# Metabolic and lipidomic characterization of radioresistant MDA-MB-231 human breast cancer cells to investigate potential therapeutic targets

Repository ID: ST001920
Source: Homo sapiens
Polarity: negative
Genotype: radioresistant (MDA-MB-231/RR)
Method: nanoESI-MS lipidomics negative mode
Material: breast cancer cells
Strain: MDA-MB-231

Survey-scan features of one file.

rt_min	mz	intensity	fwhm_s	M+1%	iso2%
0.02	536.2	6.9e3	7	-	-
0.03	584.3	1.1e4	6	-	-
0.03	562.5	7.2e3	1	-	-
0.05	885.6	8.8e3	4	-	-
0.06	585.0	1.4e4	6	-	-
0.07	536.2	7.0e3	13	-	-
0.08	564.6	1.2e4	2	-	-
0.08	586.8	8.5e3	9	-	-
0.08	747.6	8.2e3	3	-	-
0.08	759.8	7.3e3	5	-	-
0.08	615.8	7.4e3	4	35	-
0.08	564.2	1.2e4	8	-	-
0.08	537.2	1.1e4	1	43	-
0.09	788.0	9.0e3	3	-	-
0.09	561.9	7.5e3	5	-	-
0.09	537.1	1.3e4	7	38	-
0.09	594.3	1.0e4	2	-	-
0.09	885.6	8.5e3	5	63	-
0.09	565.3	1.1e4	4	-	-
0.09	534.7	7.3e3	3	-	-
0.10	535.1	9.5e3	5	-	-
0.10	760.5	7.9e3	4	-	-
0.10	785.9	1.3e4	7	72	-
0.11	788.9	9.0e3	1	-	-
0.11	562.2	8.6e3	7	-	-
0.11	558.8	7.4e3	10	-	-
0.11	566.3	7.3e3	2	-	-
0.11	789.2	7.0e3	12	-	-
0.12	563.3	1.5e4	2	-	-
0.12	787.4	8.8e3	12	-	-
0.12	584.9	1.7e4	16	-	-
0.12	563.7	8.9e3	1	-	-
0.12	534.8	7.0e3	2	-	-
0.13	584.6	1.4e4	2	-	-
0.13	565.0	1.4e4	8	-	-
0.13	535.1	9.8e3	8	-	-
0.13	747.5	8.9e3	10	-	-
0.13	535.9	7.5e3	6	-	-
0.14	585.2	1.3e4	2	-	-
0.14	594.3	1.0e4	3	-	-
0.14	786.5	1.0e4	3	-	-
0.14	885.6	1.0e4	3	-	-
0.14	560.9	7.7e3	7	-	-
0.14	565.0	1.3e4	5	-	-
0.14	608.9	7.6e3	7	-	-
0.15	565.8	8.4e3	5	-	-
0.15	759.7	7.6e3	8	62	-
0.15	566.1	8.8e3	6	-	-
0.15	586.1	8.5e3	13	-	-
0.16	610.2	7.7e3	6	-	-
0.16	586.9	9.1e3	6	52	-
0.16	787.8	8.5e3	5	-	-
0.16	562.0	8.3e3	7	-	-
0.17	536.6	9.6e3	1	-	-
0.17	563.0	1.8e4	8	55	-
0.17	585.1	1.4e4	6	-	-
0.17	747.7	7.7e3	6	-	-
0.17	616.2	7.1e3	5	-	-
0.18	566.0	8.2e3	2	-	-
0.18	537.0	1.4e4	6	-	-
0.18	788.6	1.3e4	4	-	-
0.18	786.6	1.2e4	3	-	-
0.18	885.5	1.1e4	2	-	-
0.20	562.9	1.9e4	10	-	-
0.20	760.5	7.7e3	3	-	-
0.20	561.0	7.8e3	4	-	-
0.20	787.9	9.6e3	1	-	-
0.21	566.0	8.2e3	10	-	-
0.21	537.0	1.3e4	7	-	-
0.21	612.2	7.1e3	16	-	-
0.21	564.5	1.1e4	7	47	-
0.22	562.5	1.2e4	2	-	-
0.22	536.0	7.3e3	13	-	-
0.22	564.1	1.3e4	8	-	-
0.22	594.1	1.2e4	9	-	-
0.22	786.4	1.1e4	2	-	-
0.23	537.3	1.1e4	2	-	-
0.23	787.8	7.7e3	1	-	-
0.24	885.6	1.1e4	4	-	-
0.24	760.0	8.6e3	13	-	-
0.24	535.3	8.3e3	1	-	-
0.24	789.4	7.4e3	10	-	-
0.24	594.3	1.0e4	2	-	-
0.24	565.1	1.3e4	4	-	-
0.24	787.8	1.1e4	6	-	-
0.24	586.6	8.8e3	7	-	-
0.24	562.0	7.3e3	4	-	-
0.25	596.2	7.4e3	14	-	-
0.25	786.2	1.2e4	9	-	-
0.25	586.5	9.9e3	25	-	-
0.25	564.0	1.3e4	5	-	-
0.26	537.2	1.1e4	1	-	-
0.26	536.7	1.0e4	3	-	-
0.26	610.2	6.9e3	9	-	-
0.26	610.5	8.0e3	14	-	-
0.26	584.3	1.0e4	3	-	-
0.26	788.4	1.4e4	11	-	-
0.26	535.1	9.3e3	13	-	-
0.26	585.7	7.6e3	6	-	-
0.27	747.6	8.0e3	3	-	-
